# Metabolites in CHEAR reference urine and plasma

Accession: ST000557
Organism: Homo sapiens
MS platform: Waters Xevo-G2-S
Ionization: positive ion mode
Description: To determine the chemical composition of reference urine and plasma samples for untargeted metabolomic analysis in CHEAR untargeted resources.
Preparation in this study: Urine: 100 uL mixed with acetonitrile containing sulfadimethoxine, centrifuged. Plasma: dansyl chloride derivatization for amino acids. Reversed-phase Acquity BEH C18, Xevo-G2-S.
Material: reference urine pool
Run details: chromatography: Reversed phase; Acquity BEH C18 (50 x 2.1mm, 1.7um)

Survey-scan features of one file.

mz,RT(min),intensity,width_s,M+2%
267.942,6.88,4.0e2,17,-
287.887,6.88,3.9e2,8,-
388.258,6.88,3.3e2,13,-
360.170,6.88,3.1e2,6,-
239.146,6.88,2.9e2,18,-
328.250,6.88,2.0e2,6,-
238.924,6.88,2.0e2,8,-
449.369,6.88,1.6e2,6,-
356.840,6.89,4.9e2,5,-
520.332,6.89,3.0e2,11,-
112.525,6.89,3.0e2,9,-
168.020,6.89,1.7e2,7,-
217.104,6.91,4.2e2,37,-
171.992,6.91,3.9e2,17,-
168.015,6.91,3.9e2,8,-
417.331,6.91,3.9e2,7,-
172.980,6.91,3.4e2,17,-
105.954,6.91,2.7e2,12,-
170.103,6.91,2.2e2,9,-
205.965,6.93,4.5e2,15,-
357.266,6.93,4.5e2,8,-
258.921,6.93,3.0e2,13,-
416.257,6.93,3.0e2,9,-
100.510,6.93,2.9e2,16,-
143.963,6.93,2.8e2,7,-
255.949,6.93,2.8e2,8,-
476.301,6.93,2.6e2,11,-
180.950,6.93,2.4e2,6,-
184.111,6.94,5.0e2,28,-
176.959,6.94,4.9e2,6,-
252.056,6.94,4.9e2,9,-
201.975,6.94,4.7e2,18,-
90.507,6.94,4.4e2,7,-
176.945,6.94,3.8e2,6,-
195.989,6.94,2.6e2,7,-
174.082,6.94,2.5e2,13,-
184.002,6.94,2.3e2,22,-
328.224,6.96,4.1e2,5,-
425.292,6.96,2.4e2,6,-
259.887,6.96,2.3e2,8,-
273.923,6.96,1.7e2,7,-
448.376,6.98,4.5e2,19,-
353.834,6.98,2.9e2,8,-
208.101,6.98,2.8e2,17,-
556.256,6.99,5.0e2,16,-
356.855,6.99,4.9e2,4,-
258.897,6.99,4.6e2,8,-
516.397,6.99,4.4e2,7,-
238.940,6.99,4.1e2,7,-
170.096,6.99,3.6e2,17,-
284.886,6.99,2.7e2,9,-
172.970,6.99,2.4e2,16,-
403.835,6.99,2.2e2,16,-
564.355,6.99,1.9e2,5,-
145.955,6.99,1.8e2,8,-
390.248,6.99,1.5e2,5,-
151.034,7.01,3.8e2,18,-
394.340,7.01,2.6e2,12,-
337.104,7.03,5.0e2,10,-
664.460,7.03,4.2e2,6,-
177.956,7.03,2.2e2,9,-
188.972,7.03,2.2e2,12,-
124.085,7.04,5.0e2,11,-
142.981,7.04,4.8e2,7,-
107.057,7.04,4.6e2,19,-
280.106,7.04,4.5e2,7,-
114.018,7.04,4.2e2,6,-
604.443,7.04,4.1e2,4,-
261.134,7.04,3.6e2,11,-
504.338,7.04,3.5e2,10,-
187.978,7.04,2.8e2,10,-
353.841,7.04,2.5e2,10,-
449.293,7.04,2.5e2,11,-
145.978,7.04,2.2e2,7,-
576.412,7.06,4.6e2,4,-
286.869,7.06,4.1e2,12,-
349.183,7.06,4.0e2,32,-
338.867,7.06,3.7e2,9,-
664.475,7.06,3.6e2,9,-
205.956,7.06,3.4e2,13,-
243.884,7.06,2.9e2,18,-
256.908,7.08,4.6e2,9,-
516.372,7.08,3.8e2,10,-
186.017,7.08,3.7e2,5,-
282.922,7.08,3.6e2,9,-
208.109,7.08,3.4e2,6,-
168.019,7.08,2.6e2,6,-
171.959,7.08,1.7e2,11,-
444.302,7.10,4.9e2,9,-
444.328,7.10,3.8e2,7,-
257.925,7.10,2.8e2,8,-
358.842,7.10,2.6e2,26,-
304.298,7.10,2.0e2,11,-
337.124,7.10,1.7e2,12,-
281.913,7.11,3.5e2,17,-
105.956,7.11,3.4e2,8,-
592.390,7.11,2.7e2,7,-
560.441,7.11,2.3e2,9,-
288.930,7.11,2.1e2,6,-
98.964,7.11,1.7e2,7,-
282.917,7.13,4.3e2,21,-
460.313,7.13,4.0e2,33,-
195.994,7.13,3.8e2,27,-
328.218,7.13,3.3e2,6,-
264.938,7.13,2.6e2,11,-
258.878,7.13,2.5e2,14,-
388.261,7.13,2.4e2,11,-
123.046,7.15,5.1e2,5,-
133.533,7.15,4.0e2,19,-
188.977,7.15,3.8e2,43,-
258.908,7.15,3.7e2,20,-
111.534,7.15,3.2e2,8,-
393.202,7.15,2.2e2,6,-
257.920,7.15,2.1e2,9,-
132.038,7.17,4.5e2,14,-
476.300,7.17,3.1e2,7,-
360.164,7.17,3.0e2,18,-
171.993,7.17,3.0e2,7,-
98.959,7.17,2.1e2,12,-
341.254,7.18,4.2e2,5,-
432.292,7.18,3.8e2,6,-
452.391,7.18,3.1e2,8,-
182.958,7.18,2.1e2,4,-
372.238,7.20,3.7e2,14,-
382.322,7.20,2.8e2,10,-
185.997,7.20,2.7e2,16,-
105.953,7.22,4.5e2,15,-
113.013,7.22,2.8e2,9,-
359.190,7.22,2.0e2,8,-
99.516,7.24,4.6e2,12,-
274.054,7.24,4.6e2,7,-
114.013,7.24,3.8e2,7,-
416.290,7.24,3.5e2,14,-
123.079,7.24,3.4e2,10,-
444.315,7.24,3.0e2,10,-
520.335,7.24,2.9e2,18,-
416.274,7.24,2.7e2,14,-
794.563,7.25,5.0e2,7,-
727.462,7.25,4.3e2,6,-
444.287,7.25,3.8e2,7,-
305.145,7.25,2.5e2,13,-
195.997,7.25,2.0e2,10,-
236.947,7.27,5.1e2,13,-
751.545,7.27,4.8e2,5,-
114.018,7.27,4.5e2,16,-
208.102,7.27,3.5e2,6,-
281.916,7.27,3.2e2,9,-
727.483,7.27,3.0e2,8,-
143.990,7.27,2.9e2,27,-
357.839,7.27,2.6e2,6,-
332.912,7.27,2.1e2,8,-
750.560,7.29,3.7e2,7,-
707.548,7.29,3.6e2,7,-
133.526,7.29,3.4e2,17,-
376.254,7.29,2.5e2,13,-
286.922,7.30,4.9e2,10,-
288.911,7.30,3.9e2,13,-
142.994,7.30,3.7e2,17,-
640.392,7.30,3.7e2,8,-
636.473,7.30,3.2e2,4,-
414.312,7.30,2.9e2,8,-
337.107,7.32,5.0e2,8,-
306.899,7.32,3.8e2,19,-
354.303,7.32,3.4e2,6,-
230.239,7.32,3.3e2,7,-
151.037,7.32,3.0e2,13,-
201.970,7.32,2.4e2,9,-
171.961,7.32,1.9e2,8,-
145.981,7.34,3.7e2,8,-
94.045,7.34,3.4e2,25,-
242.285,7.34,3.1e2,11,-
596.422,7.34,2.5e2,5,-
138.994,7.34,1.7e2,9,-
388.230,7.35,3.7e2,10,-
476.316,7.35,3.1e2,13,-
217.103,7.37,4.7e2,9,-
223.989,7.37,3.4e2,11,-
186.017,7.37,3.4e2,21,-
399.277,7.37,3.3e2,6,-
225.898,7.37,2.0e2,4,-
293.889,7.37,1.7e2,7,-
600.478,7.39,4.5e2,9,-
338.871,7.39,2.3e2,9,-
397.874,7.39,2.1e2,5,-
678.493,7.40,4.5e2,9,-
373.339,7.40,3.7e2,8,-
512.405,7.40,1.9e2,6,-
460.320,7.42,4.6e2,12,-
143.961,7.42,4.5e2,12,-
171.158,7.42,4.5e2,14,-
176.962,7.42,4.2e2,7,-
111.533,7.42,3.9e2,18,-
284.196,7.42,3.4e2,6,-
288.899,7.42,3.1e2,10,-
99.508,7.42,2.9e2,10,-
380.323,7.44,4.8e2,10,-
442.361,7.44,3.8e2,7,-
609.402,7.44,3.7e2,5,-
632.452,7.44,3.0e2,7,-
389.255,7.44,2.7e2,10,-
178.130,7.44,2.1e2,10,-
288.920,7.44,2.1e2,5,-
282.910,7.46,4.6e2,4,-
635.432,7.46,4.4e2,8,-
123.052,7.46,4.4e2,16,-
305.157,7.46,4.3e2,14,-
546.393,7.46,4.2e2,8,-
170.097,7.46,3.9e2,26,-
722.504,7.46,3.7e2,5,-
482.411,7.46,3.1e2,22,-
238.936,7.46,2.8e2,6,-
517.367,7.46,2.1e2,9,-
380.331,7.48,4.4e2,21,-
561.394,7.48,3.4e2,10,-
648.472,7.48,2.8e2,9,-
185.983,7.48,2.7e2,10,-
240.176,7.48,2.6e2,10,-
344.230,7.48,2.4e2,6,-
178.120,7.49,5.1e2,24,-
468.388,7.49,4.6e2,13,-
133.030,7.49,3.9e2,28,-
178.950,7.49,3.0e2,14,-
456.369,7.49,2.9e2,8,-
632.479,7.49,2.6e2,6,-
565.358,7.49,2.0e2,10,-
133.057,7.51,4.8e2,11,-
476.302,7.51,3.8e2,9,-
110.024,7.51,3.4e2,11,-
140.966,7.51,3.3e2,13,-
90.507,7.51,3.2e2,11,-
207.161,7.51,2.8e2,8,-
460.287,7.51,2.5e2,8,-
356.235,7.51,1.5e2,7,-
388.259,7.53,5.1e2,13,-
208.102,7.53,4.0e2,8,-
141.002,7.53,3.9e2,10,-
358.221,7.53,3.3e2,9,-
167.985,7.53,2.2e2,18,-
428.317,7.54,4.9e2,9,-
510.424,7.54,4.4e2,25,-
145.978,7.54,4.2e2,9,-
331.211,7.54,4.2e2,5,-
575.430,7.54,3.7e2,21,-
266.952,7.54,3.5e2,7,-
258.903,7.54,3.3e2,10,-
595.388,7.54,3.1e2,17,-
105.951,7.54,2.9e2,18,-
425.296,7.54,2.7e2,14,-
399.304,7.56,3.9e2,7,-
201.976,7.56,3.7e2,10,-
379.378,7.56,3.4e2,7,-
350.326,7.56,2.6e2,10,-
397.866,7.56,2.4e2,9,-
311.260,7.56,2.3e2,8,-
590.453,7.56,2.2e2,8,-
332.330,7.58,5.1e2,17,-
235.133,7.58,4.6e2,20,-
467.413,7.58,3.8e2,14,-
114.015,7.58,3.1e2,26,-
432.269,7.58,3.1e2,8,-
438.374,7.58,3.0e2,12,-
230.137,7.58,2.7e2,8,-
466.376,7.58,2.2e2,11,-
267.932,7.58,2.0e2,6,-
520.360,7.60,3.9e2,19,-
102.535,7.60,2.2e2,10,-
287.897,7.60,2.0e2,5,-
445.286,7.60,1.9e2,6,-
194.124,7.61,5.0e2,8,-
591.425,7.61,4.4e2,5,-
145.981,7.61,4.3e2,12,-
487.356,7.61,4.0e2,11,-
290.025,7.61,3.8e2,17,-
619.437,7.61,3.4e2,6,-
225.918,7.61,3.1e2,7,-
575.413,7.61,3.1e2,9,-
388.193,7.61,2.9e2,12,-
358.216,7.63,4.9e2,25,-
448.350,7.63,4.5e2,5,-
526.431,7.63,4.3e2,9,-
474.404,7.63,3.5e2,4,-
548.364,7.63,3.1e2,7,-
252.055,7.63,2.9e2,7,-
282.915,7.63,2.8e2,18,-
473.415,7.65,5.0e2,6,-
92.037,7.65,4.5e2,38,-
256.916,7.65,4.0e2,10,-
473.371,7.65,3.8e2,7,-
598.482,7.65,3.8e2,8,-
334.338,7.65,3.7e2,8,-
344.232,7.65,3.1e2,8,-
133.530,7.66,3.6e2,19,-
225.908,7.68,4.8e2,7,-
444.314,7.68,4.1e2,8,-
591.385,7.68,3.4e2,8,-
123.052,7.68,2.6e2,9,-
311.241,7.68,2.6e2,6,-
466.418,7.70,5.1e2,7,-
240.180,7.70,4.9e2,10,-
423.377,7.70,4.1e2,6,-
706.505,7.70,4.0e2,21,-
349.185,7.70,3.6e2,22,-
199.180,7.70,3.3e2,7,-
261.140,7.70,2.0e2,6,-
634.421,7.71,4.4e2,8,-
143.957,7.71,3.7e2,51,-
389.252,7.71,3.4e2,12,-
393.206,7.71,2.8e2,6,-
619.467,7.71,2.6e2,5,-
188.984,7.71,2.0e2,10,-
242.286,7.73,3.6e2,12,-
520.334,7.73,3.6e2,9,-
337.255,7.73,3.4e2,4,-
158.190,7.73,3.4e2,8,-
389.214,7.73,3.1e2,14,-
188.980,7.73,2.9e2,13,-
123.046,7.73,2.8e2,11,-
354.285,7.75,3.1e2,7,-
88.075,7.75,2.6e2,8,-
432.281,7.77,3.7e2,22,-
258.915,7.77,3.2e2,8,-
380.342,7.77,3.0e2,8,-
81.521,7.77,3.0e2,11,-
557.283,7.77,2.3e2,8,-
707.519,7.77,2.2e2,9,-
452.343,7.79,5.1e2,11,-
165.987,7.79,4.8e2,10,-
428.334,7.79,3.7e2,9,-
679.469,7.79,3.2e2,7,-
182.984,7.79,3.1e2,10,-
240.175,7.79,3.0e2,12,-
496.381,7.79,2.9e2,9,-
503.328,7.79,2.7e2,7,-
149.080,7.80,4.6e2,8,-
504.336,7.80,4.5e2,19,-
388.255,7.80,3.6e2,4,-
678.453,7.80,3.4e2,10,-
226.951,7.80,3.2e2,10,-
199.178,7.80,3.1e2,14,-
304.296,7.80,2.8e2,11,-
500.384,7.80,2.2e2,12,-
133.534,7.80,1.9e2,14,-
402.388,7.80,1.7e2,6,-
224.123,7.82,3.9e2,13,-
102.125,7.82,3.6e2,12,-
178.951,7.82,3.5e2,13,-
350.286,7.82,2.7e2,8,-
207.155,7.82,2.6e2,11,-
304.304,7.82,2.2e2,14,-
414.288,7.82,2.2e2,6,-
706.514,7.84,5.0e2,14,-
242.281,7.84,4.7e2,5,-
113.012,7.84,4.3e2,8,-
349.242,7.84,4.0e2,8,-
365.131,7.84,3.1e2,19,-
415.254,7.84,2.7e2,11,-
328.213,7.84,2.6e2,9,-
228.200,7.84,1.9e2,9,-
722.510,7.85,4.9e2,11,-
582.605,7.85,4.6e2,8,-
442.353,7.85,4.3e2,9,-
344.228,7.85,4.1e2,16,-
235.129,7.85,3.7e2,6,-
442.321,7.85,3.4e2,10,-
459.307,7.85,2.2e2,5,-
178.123,7.87,5.0e2,11,-
145.988,7.87,4.6e2,20,-
546.393,7.87,4.0e2,5,-
595.376,7.87,3.9e2,12,-
361.253,7.87,3.1e2,11,-
610.627,7.87,2.9e2,14,-
565.559,7.89,4.1e2,7,-
102.129,7.89,3.3e2,34,-
486.387,7.89,3.3e2,7,-
338.331,7.90,4.2e2,8,-
217.108,7.90,3.9e2,8,-
451.312,7.90,3.6e2,6,-
551.365,7.90,2.8e2,6,-
388.267,7.90,2.7e2,7,-
590.404,7.92,4.8e2,17,-
530.402,7.92,4.5e2,6,-
619.436,7.92,4.2e2,9,-
351.263,7.92,3.5e2,11,-
750.533,7.92,2.9e2,10,-
460.303,7.92,2.6e2,9,-
436.403,7.94,4.7e2,4,-
679.491,7.94,4.4e2,9,-
112.521,7.94,3.9e2,18,-
332.322,7.94,3.2e2,9,-
428.330,7.94,3.0e2,6,-
337.257,7.94,2.8e2,6,-
393.211,7.96,4.8e2,10,-
520.358,7.96,4.3e2,8,-
235.139,7.96,4.2e2,20,-
384.354,7.96,3.9e2,5,-
230.891,7.96,3.9e2,12,-
634.482,7.96,3.7e2,9,-
662.460,7.96,3.2e2,9,-
574.407,7.96,2.2e2,12,-
634.432,7.97,5.1e2,12,-
